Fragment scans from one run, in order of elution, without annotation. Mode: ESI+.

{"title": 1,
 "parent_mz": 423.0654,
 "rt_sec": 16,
 "peaks": [[365.1067, 100], [203.0540, 56], [185.0430, 22], [366.1104, 14], [204.0583, 4]]}

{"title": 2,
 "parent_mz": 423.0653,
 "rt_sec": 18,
 "peaks": [[365.1063, 100], [203.0532, 58], [185.0431, 22], [366.1083, 11], [204.0573, 5]]}

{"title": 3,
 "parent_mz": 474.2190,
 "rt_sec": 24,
 "peaks": [[132.1027, 100], [86.0970, 37], [136.0645, 19], [268.1030, 9], [133.1053, 7], [145.0500, 6], [165.0545, 5], [148.0988, 4], [152.0553, 4], [127.0420, 4], [285.0938, 3]]}

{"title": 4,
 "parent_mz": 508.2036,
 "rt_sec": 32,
 "peaks": [[120.0818, 100], [166.0870, 99], [121.0843, 14], [167.0903, 7], [127.0415, 4], [149.0715, 3]]}

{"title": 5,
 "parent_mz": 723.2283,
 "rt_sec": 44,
 "peaks": [[291.1016, 100], [145.0325, 56], [162.0594, 33], [292.1050, 16], [146.0349, 6], [228.0696, 6], [274.0739, 5], [293.1010, 5], [130.0514, 4], [147.0282, 3]]}

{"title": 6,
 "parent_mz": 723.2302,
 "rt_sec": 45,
 "peaks": [[291.1024, 100], [145.0328, 62], [162.0598, 35], [292.1050, 13], [274.0757, 6], [130.0505, 6], [228.0705, 5], [293.1004, 4], [146.0367, 4]]}

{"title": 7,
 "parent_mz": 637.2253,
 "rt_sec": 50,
 "peaks": [[188.0724, 100], [205.0978, 43], [189.0755, 16], [291.1034, 6], [146.0603, 6], [145.0352, 5], [159.0912, 4], [190.0710, 3]]}

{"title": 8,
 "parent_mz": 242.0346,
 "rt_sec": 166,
 "peaks": [[159.0450, 100], [131.0499, 32], [160.0481, 13], [103.0548, 8], [132.0523, 4]]}

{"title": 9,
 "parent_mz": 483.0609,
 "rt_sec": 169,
 "peaks": [[279.0175, 100], [261.0088, 43], [297.0276, 30], [483.0604, 11], [242.9992, 10], [120.0829, 9], [280.0196, 9], [215.1044, 6], [253.0410, 6], [262.0122, 5], [281.0222, 5], [298.0297, 4], [207.0356, 4], [447.0419, 4], [235.0293, 4], [245.0465, 4], [270.0094, 4], [216.0969, 3]]}

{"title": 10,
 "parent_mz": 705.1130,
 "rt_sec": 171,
 "peaks": [[483.0611, 100], [279.0185, 45], [297.0288, 41], [465.0482, 39], [484.0639, 29], [261.0077, 14], [466.0586, 8], [447.0421, 5], [298.0321, 5], [280.0191, 5], [485.0663, 4]]}

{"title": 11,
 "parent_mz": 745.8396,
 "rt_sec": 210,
 "peaks": [[745.8405, 100], [585.2963, 12], [680.3021, 10], [737.8264, 8], [680.7918, 8], [713.3906, 7], [624.7845, 7], [243.1352, 6], [737.3284, 6], [616.2654, 5], [666.2947, 5], [602.3314, 5], [586.2997, 5], [415.1988, 5], [136.0777, 5], [557.3079, 5], [681.2880, 4], [421.7231, 4]]}

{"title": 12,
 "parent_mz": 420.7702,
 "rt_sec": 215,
 "peaks": [[173.1294, 100], [219.1358, 23], [201.1243, 17], [132.1028, 17], [86.0987, 13], [174.1331, 7], [128.1067, 6], [217.1202, 6], [398.2521, 5], [129.1031, 5], [298.7131, 3], [242.1760, 3]]}

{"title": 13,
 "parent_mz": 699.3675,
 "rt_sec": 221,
 "peaks": [[357.2137, 100], [226.1190, 36], [200.1401, 23], [472.2408, 22], [358.2156, 18], [343.1599, 18], [260.1608, 15], [340.1898, 15], [228.1365, 14], [243.1340, 13], [198.1244, 10], [341.1455, 9], [242.1509, 9], [699.3687, 8], [213.0864, 7], [197.1289, 6], [115.0867, 6], [473.2485, 5]]}

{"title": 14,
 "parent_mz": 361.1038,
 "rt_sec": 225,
 "peaks": [[137.0608, 100], [187.0768, 13], [175.0764, 12], [237.0291, 11], [138.0635, 10], [189.0909, 7], [189.0082, 7], [219.0170, 7], [279.0374, 7], [291.1013, 7], [203.0879, 6], [143.0510, 6], [255.0615, 6], [158.9969, 6], [201.0074, 5], [248.0824, 5], [129.0710, 5], [292.1140, 5]]}

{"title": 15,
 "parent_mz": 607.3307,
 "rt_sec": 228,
 "peaks": [[137.0609, 100], [271.0600, 57], [233.0807, 18], [272.0607, 14], [138.0631, 12], [497.3249, 10], [187.0771, 8], [86.0992, 7], [70.0650, 6], [157.0982, 6], [501.2613, 6], [313.1942, 6], [258.1101, 6], [362.7307, 5], [159.0267, 5], [501.9230, 5], [205.0969, 5], [290.6799, 5]]}

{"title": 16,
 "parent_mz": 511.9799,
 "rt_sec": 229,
 "peaks": [[86.0971, 100], [469.3259, 92], [497.3210, 91], [235.1653, 87], [347.0941, 78], [183.1500, 77], [175.1190, 70], [305.6880, 63], [157.0992, 60], [286.1540, 59], [496.2910, 57], [101.0715, 57], [185.0927, 56], [498.3134, 44], [84.0455, 42], [367.2107, 41], [211.1415, 38], [211.1242, 36]]}

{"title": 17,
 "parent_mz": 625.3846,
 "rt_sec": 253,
 "peaks": [[622.0285, 100], [623.0312, 24], [540.0057, 11], [326.2078, 7], [477.9878, 5], [229.1548, 4], [558.0143, 3]]}

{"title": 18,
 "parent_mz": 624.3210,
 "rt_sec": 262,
 "peaks": [[622.0292, 100], [540.0065, 10], [311.0821, 8], [477.9900, 4], [558.0171, 3]]}

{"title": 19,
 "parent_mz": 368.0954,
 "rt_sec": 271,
 "peaks": [[135.0451, 100], [219.0175, 12], [237.0284, 12], [158.9974, 11], [177.0068, 10], [203.0232, 8], [136.0494, 7], [98.9760, 6], [201.0082, 6], [143.0029, 6], [124.9917, 6], [185.0140, 5], [161.0129, 5], [363.0578, 4], [116.9860, 4]]}

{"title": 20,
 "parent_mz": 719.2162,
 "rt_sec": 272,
 "peaks": [[717.1990, 100], [719.2133, 56], [487.1430, 24], [347.0959, 12], [135.0452, 7], [488.1459, 5]]}

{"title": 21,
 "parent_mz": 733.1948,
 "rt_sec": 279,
 "peaks": [[733.1946, 100], [595.1641, 8], [353.0997, 6], [335.0989, 5], [151.0410, 5], [347.0963, 5], [177.0577, 5], [205.0708, 4], [127.0398, 4], [375.0830, 3], [596.1738, 3], [145.0499, 3], [513.1185, 3], [323.0924, 3], [357.1010, 3], [203.0674, 2], [135.0447, 2], [219.0650, 2]]}

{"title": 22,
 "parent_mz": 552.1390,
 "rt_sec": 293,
 "peaks": [[135.0450, 100], [203.0708, 81], [173.0617, 39], [353.1035, 35], [151.0388, 34], [335.0923, 32], [233.0830, 31], [323.0844, 30], [185.0455, 27], [293.0823, 26], [187.0746, 18], [392.0874, 14], [215.0692, 13], [393.0941, 13], [186.0654, 13], [161.0605, 13], [305.0855, 12], [204.0750, 11]]}

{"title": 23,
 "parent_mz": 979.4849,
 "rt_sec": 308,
 "peaks": [[979.4859, 100], [507.1331, 22], [455.3470, 4]]}

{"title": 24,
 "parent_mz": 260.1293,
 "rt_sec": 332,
 "peaks": [[175.0389, 100], [145.0294, 55], [260.1286, 27], [163.0368, 23], [135.0446, 20], [131.0013, 18], [176.0411, 16], [167.0254, 11], [117.0324, 10], [131.0492, 8], [147.0451, 7], [149.0109, 7], [189.0624, 5]]}

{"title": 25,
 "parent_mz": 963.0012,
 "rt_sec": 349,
 "peaks": [[507.1333, 100], [500.2501, 45]]}

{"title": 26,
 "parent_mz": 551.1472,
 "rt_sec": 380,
 "peaks": [[135.0451, 100], [215.0471, 28], [173.0617, 18], [307.0526, 15], [168.0448, 13], [136.0499, 12], [457.0840, 11], [279.0519, 11], [161.0599, 10], [331.0851, 10], [249.0462, 10], [289.0412, 10], [267.0535, 10], [233.0602, 9], [224.0585, 9], [313.0744, 7], [242.0709, 7], [187.0786, 7]]}

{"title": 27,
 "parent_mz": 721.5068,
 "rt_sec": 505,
 "peaks": [[721.5079, 100], [184.0750, 8], [177.1142, 2]]}

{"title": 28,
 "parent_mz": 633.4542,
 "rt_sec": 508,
 "peaks": [[633.4555, 100], [133.0863, 1]]}

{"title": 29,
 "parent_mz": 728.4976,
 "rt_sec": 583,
 "peaks": [[728.5005, 100], [184.0735, 5]]}

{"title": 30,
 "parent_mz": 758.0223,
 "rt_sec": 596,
 "peaks": [[184.0744, 100], [758.0197, 98], [756.5062, 9], [185.0748, 7], [389.2578, 4], [371.2348, 4], [342.7710, 4], [233.1797, 4]]}

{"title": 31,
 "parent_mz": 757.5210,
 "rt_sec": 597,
 "peaks": [[184.0751, 100], [757.5175, 95], [447.2976, 5], [186.1240, 3], [184.0310, 3]]}

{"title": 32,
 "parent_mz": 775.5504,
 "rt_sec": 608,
 "peaks": [[195.0029, 100], [633.5786, 36], [184.0727, 28], [773.5305, 22], [579.5346, 16], [634.5870, 15], [447.2921, 10], [175.1350, 9], [605.5496, 9], [389.2557, 9], [580.5423, 8], [489.2634, 7], [621.4197, 7], [233.1781, 7], [117.0902, 6], [101.1013, 6], [265.2472, 6], [601.5233, 5]]}

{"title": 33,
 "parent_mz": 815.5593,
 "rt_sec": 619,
 "peaks": [[815.5602, 100], [184.0750, 82], [337.1026, 6], [146.9816, 6], [447.2991, 5], [621.4268, 4], [284.8178, 3], [215.1478, 3], [175.1345, 3], [389.2565, 3], [505.3450, 3], [563.3669, 3]]}

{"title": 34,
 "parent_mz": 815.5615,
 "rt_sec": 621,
 "peaks": [[815.5602, 100], [184.0746, 73], [185.0809, 7], [447.2972, 6], [631.5657, 5], [563.3714, 4], [505.3397, 4], [117.0941, 4], [679.4585, 4], [389.2438, 4], [795.5533, 3], [621.4144, 3], [157.1056, 3], [628.5289, 3], [811.6153, 3], [146.9808, 3]]}

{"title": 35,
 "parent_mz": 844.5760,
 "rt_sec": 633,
 "peaks": [[844.5831, 100], [841.9156, 11], [842.2454, 9], [505.3375, 6], [841.5810, 5], [842.5836, 5], [679.4543, 5], [447.2955, 4], [389.2508, 4], [563.3723, 4], [186.1295, 3], [117.0906, 3], [795.5479, 3], [842.9265, 3], [365.1085, 3], [621.4317, 3], [190.9022, 3], [737.5023, 2]]}

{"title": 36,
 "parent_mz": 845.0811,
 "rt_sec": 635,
 "peaks": [[845.0823, 100], [843.5684, 18], [841.9142, 15], [841.5771, 13], [842.2508, 12], [842.5610, 9], [679.4550, 6], [447.2672, 5], [505.3254, 5], [157.1062, 4], [244.1655, 4], [284.8180, 4]]}

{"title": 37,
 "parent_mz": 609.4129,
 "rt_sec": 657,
 "peaks": [[609.4125, 100], [203.0545, 9]]}

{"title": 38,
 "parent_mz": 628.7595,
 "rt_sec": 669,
 "peaks": [[628.7582, 100], [447.2842, 6], [563.3657, 5]]}

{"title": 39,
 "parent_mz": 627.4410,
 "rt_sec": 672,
 "peaks": [[624.0366, 100], [621.4258, 43], [389.2544, 38], [505.3351, 32], [438.2883, 30], [503.3203, 24], [447.2869, 22], [467.3063, 22], [625.4105, 21]]}

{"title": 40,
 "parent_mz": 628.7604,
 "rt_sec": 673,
 "peaks": [[628.7603, 100], [380.2478, 4], [467.3064, 4], [447.2957, 4], [505.3413, 3], [621.4140, 3], [409.2662, 3], [563.3854, 2], [331.2081, 2], [496.8384, 2], [389.2518, 2], [438.2813, 2]]}

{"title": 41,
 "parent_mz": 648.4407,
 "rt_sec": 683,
 "peaks": [[648.4453, 100], [409.2621, 9], [389.2583, 6], [505.3365, 5], [337.1025, 4], [408.2587, 4]]}

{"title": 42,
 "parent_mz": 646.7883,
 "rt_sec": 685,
 "peaks": [[438.2902, 100], [313.1989, 94], [563.3687, 93], [389.2512, 82], [621.4233, 81], [337.1053, 71], [447.2935, 69], [467.8155, 67], [632.0798, 60]]}

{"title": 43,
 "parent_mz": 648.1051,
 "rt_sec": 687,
 "peaks": [[648.1045, 100], [621.4186, 3], [467.3123, 3], [409.2667, 3], [505.3367, 3], [438.2878, 2], [496.8219, 2], [447.2941, 2], [380.2521, 2], [545.3655, 2], [496.3295, 2], [351.7322, 2], [563.3787, 2], [632.0635, 2]]}

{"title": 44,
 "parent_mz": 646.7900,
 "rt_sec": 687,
 "peaks": [[496.3283, 100], [563.3707, 96], [365.1040, 87], [632.0840, 87], [341.1945, 86], [438.2865, 85], [505.3305, 85], [525.3521, 81], [525.8497, 76], [467.3076, 73], [447.2875, 73], [380.2457, 65], [632.4194, 63], [203.0551, 62]]}

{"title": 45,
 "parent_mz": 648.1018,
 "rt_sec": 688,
 "peaks": [[648.1044, 100], [632.0854, 4], [438.2906, 4], [409.2629, 4], [447.2922, 4], [505.3285, 3], [365.1063, 3], [203.0522, 2], [389.2487, 2], [496.3345, 2], [371.7401, 2], [467.3019, 2], [380.7502, 2], [510.3256, 2]]}

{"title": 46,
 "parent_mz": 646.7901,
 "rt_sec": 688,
 "peaks": [[505.3339, 100], [621.4202, 94], [409.2707, 81], [438.7915, 78], [175.1356, 72], [447.2949, 68], [157.1072, 61], [438.2842, 61], [496.8340, 53], [563.3788, 48], [87.0461, 44], [632.4213, 43]]}

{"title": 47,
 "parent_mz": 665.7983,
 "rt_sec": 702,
 "peaks": [[158.9667, 100], [651.7675, 100], [475.2881, 85], [423.2599, 73], [331.2107, 68], [505.3408, 68], [652.4406, 67], [467.8105, 59], [117.0887, 55], [496.3217, 52], [389.2529, 46]]}

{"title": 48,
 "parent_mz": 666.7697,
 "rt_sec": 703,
 "peaks": [[666.7679, 100], [651.7739, 9], [505.3338, 9], [409.2670, 8], [389.2463, 8], [649.4144, 7], [481.3093, 7], [447.2986, 7], [452.2863, 7], [380.2438, 6], [417.2512, 6], [423.2605, 6], [226.9524, 6], [380.7448, 6], [390.2642, 6], [622.0206, 5]]}

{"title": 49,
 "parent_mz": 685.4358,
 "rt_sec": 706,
 "peaks": [[685.4334, 100], [683.4332, 8], [667.4545, 4], [158.9671, 4], [667.0981, 4], [216.9171, 3]]}

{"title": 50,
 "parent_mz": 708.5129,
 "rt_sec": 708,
 "peaks": [[607.3912, 100], [663.4523, 87], [495.2675, 77], [551.3296, 73], [608.3936, 53], [552.3329, 41], [664.4629, 34], [496.2683, 20], [439.2048, 14], [553.3414, 9], [665.4636, 9], [705.8015, 7], [609.4092, 7], [203.0493, 6], [708.5087, 6], [706.1316, 5], [607.3090, 5], [705.4796, 4]]}

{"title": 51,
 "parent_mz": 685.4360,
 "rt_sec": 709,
 "peaks": [[685.4362, 100]]}

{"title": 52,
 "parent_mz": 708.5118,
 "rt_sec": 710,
 "peaks": [[607.3920, 100], [551.3298, 85], [663.4578, 78], [495.2662, 67], [608.3969, 43], [664.4559, 39], [552.3355, 30], [496.2704, 23], [439.2034, 9], [665.4576, 8], [609.3932, 7], [553.3291, 5], [440.2138, 4], [203.0533, 3], [497.2781, 3], [705.8031, 3], [686.7898, 3]]}

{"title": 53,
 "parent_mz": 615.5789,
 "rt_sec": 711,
 "peaks": [[615.5804, 100], [612.3960, 2]]}

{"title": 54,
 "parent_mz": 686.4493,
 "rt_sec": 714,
 "peaks": [[686.4492, 100], [671.1122, 6], [216.9232, 4], [365.2243, 4], [417.2390, 4], [452.2932, 4], [158.9667, 4], [533.3298, 3], [670.7693, 3], [649.4043, 3], [475.2875, 3], [87.0476, 3]]}

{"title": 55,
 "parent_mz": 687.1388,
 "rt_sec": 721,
 "peaks": [[687.1359, 100], [685.4342, 29], [559.5178, 4], [409.2655, 4], [621.4157, 4], [467.3124, 3], [615.4978, 3], [186.1280, 3], [226.9481, 3], [679.4717, 3], [496.3364, 2], [216.9248, 2]]}

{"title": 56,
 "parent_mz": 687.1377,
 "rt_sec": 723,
 "peaks": [[687.1368, 100], [685.4370, 28], [467.3095, 4], [679.4644, 4], [621.4138, 3], [496.3240, 3], [389.2601, 2], [216.9235, 2], [157.1036, 2], [525.3345, 2], [380.7519, 2], [496.8333, 2]]}

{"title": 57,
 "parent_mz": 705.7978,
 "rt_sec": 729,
 "peaks": [[705.7991, 100], [641.5127, 15], [690.4630, 10], [591.3707, 7], [452.2878, 7], [423.2539, 6], [642.5151, 6], [226.9506, 6], [687.1339, 6], [690.8096, 6], [394.2435, 6], [690.1508, 5], [158.9650, 5], [539.3448, 4]]}

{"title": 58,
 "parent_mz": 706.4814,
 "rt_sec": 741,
 "peaks": [[706.4827, 100], [313.1994, 6], [663.4559, 4], [438.2902, 4]]}

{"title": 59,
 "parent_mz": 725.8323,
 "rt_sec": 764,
 "peaks": [[725.8318, 100], [685.4360, 17], [686.4402, 10], [679.4590, 6], [554.3733, 5]]}

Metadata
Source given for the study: food metagenome
Mass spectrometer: maXis
Study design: Untargeted metabolomics of a plate of diverse complex foods from the Global FoodOmics project, extracted with ethanol. The runs cover many different foods with no controlled comparison, plus solvent blanks and a standard mix.
Preparation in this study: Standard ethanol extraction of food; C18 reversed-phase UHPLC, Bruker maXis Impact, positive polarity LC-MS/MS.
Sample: extract: ethanol; method: C18 RP-UHPLC, maXis Impact, positive LC-MS/MS; material: Hummus
Title: GFOP - Food - Plate13 complex
Tags: Global FoodOmics, GFOP, food, complex foods, metabolome, microbiome
